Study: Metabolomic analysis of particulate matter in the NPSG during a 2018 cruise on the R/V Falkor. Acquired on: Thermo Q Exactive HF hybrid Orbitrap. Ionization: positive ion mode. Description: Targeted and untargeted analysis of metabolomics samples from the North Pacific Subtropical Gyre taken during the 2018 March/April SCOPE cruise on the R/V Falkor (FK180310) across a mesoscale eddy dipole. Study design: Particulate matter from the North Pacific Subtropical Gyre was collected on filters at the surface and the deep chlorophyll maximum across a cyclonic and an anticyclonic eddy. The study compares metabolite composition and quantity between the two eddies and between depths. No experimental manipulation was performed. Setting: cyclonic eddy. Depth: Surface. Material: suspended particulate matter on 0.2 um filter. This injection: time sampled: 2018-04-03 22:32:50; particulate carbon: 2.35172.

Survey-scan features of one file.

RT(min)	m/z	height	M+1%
16.14	62.982	3.6e5	-
16.39	128.954	7.4e6	-
16.39	87.092	3.2e6	-
16.39	122.007	1.5e6	14
16.39	62.982	1.1e6	-
16.39	186.944	9.2e5	-
16.39	126.103	9.2e5	-
16.39	120.973	9.0e5	-
16.39	130.098	7.2e5	-
16.39	103.087	6.1e5	-
16.39	101.071	5.2e5	-
16.39	89.072	4.3e5	-
16.39	111.092	4.2e5	-
16.39	98.072	4.0e5	-
16.68	181.031	9.8e5	-
16.94	175.119	1.9e7	-
17.00	176.122	1.3e6	-
17.63	61.040	8.9e5	-
17.86	128.954	7.3e5	-
17.86	87.092	7.3e5	-
17.86	62.982	4.3e5	-
18.15	143.049	5.4e5	-
18.20	141.051	3.6e6	-
18.20	197.009	3.9e5	-
18.54	82.014	1.2e6	-
18.60	100.025	1.6e6	-
18.65	142.052	4.5e5	-
19.00	151.035	3.5e5	-
19.04	97.992	2.1e6	-
19.27	128.954	2.7e6	-
19.27	87.092	2.5e6	-
19.27	175.119	7.8e5	-
19.27	62.982	5.9e5	-
19.27	126.103	5.9e5	-
19.27	103.087	5.1e5	-
19.39	139.018	2.0e6	-
19.96	128.954	5.0e6	-
19.96	175.119	1.2e6	-
19.96	87.092	9.7e5	-
19.96	234.918	4.0e5	-
20.49	122.007	2.4e6	14
20.50	96.958	5.2e5	-
20.53	124.004	3.4e5	-
20.55	137.984	3.8e5	-
20.56	120.972	2.6e6	-
20.56	61.040	7.5e5	-
20.56	100.025	6.5e5	-
20.56	122.970	4.0e5	-
20.57	162.929	7.7e5	-
20.57	136.950	3.7e5	-
20.64	186.944	4.9e6	14
20.64	74.097	5.5e5	-
20.66	122.007	1.7e6	-
20.66	293.909	5.6e5	-
20.68	226.937	3.8e6	14
20.68	62.061	1.9e6	-
20.68	202.922	1.4e6	-
20.68	268.893	9.0e5	-
20.68	308.886	5.9e5	-
20.68	332.901	5.6e5	-
20.70	530.814	6.2e5	-
20.71	121.973	4.0e5	-
20.73	292.908	3.9e6	-
20.74	374.858	5.6e5	-
20.74	294.906	4.9e5	-
20.77	62.061	1.9e6	-
20.77	272.970	4.5e5	-
20.79	398.873	1.4e6	-
20.82	228.934	5.3e5	-
20.88	358.880	2.5e6	17
20.88	464.844	1.7e6	20
20.91	123.041	2.4e6	-
20.94	62.061	1.7e6	-
21.07	676.774	3.8e5	-
21.08	570.810	7.7e5	-
21.08	466.857	4.7e5	-
21.08	444.855	3.5e5	-
21.16	82.538	4.1e5	-
21.17	393.864	3.6e5	-
21.17	426.869	3.4e5	-
21.19	625.799	4.5e5	-
21.19	517.865	4.1e5	-
21.20	561.829	6.3e5	-
21.22	550.869	3.9e5	-
21.23	298.923	3.7e5	-
21.25	625.790	5.0e5	-
21.28	128.576	5.0e5	-
21.28	129.333	4.6e5	-
21.28	488.869	3.5e5	-
21.29	403.886	7.5e5	-
21.29	497.856	7.3e5	-
21.29	583.811	5.2e5	-
21.29	697.322	3.6e5	-
21.31	739.815	5.0e5	-
21.32	381.904	5.9e5	-
21.32	644.340	4.2e5	-
21.34	696.821	1.8e6	-
21.34	477.844	4.3e5	-
21.35	105.043	6.1e5	-
21.38	777.799	3.9e5	-
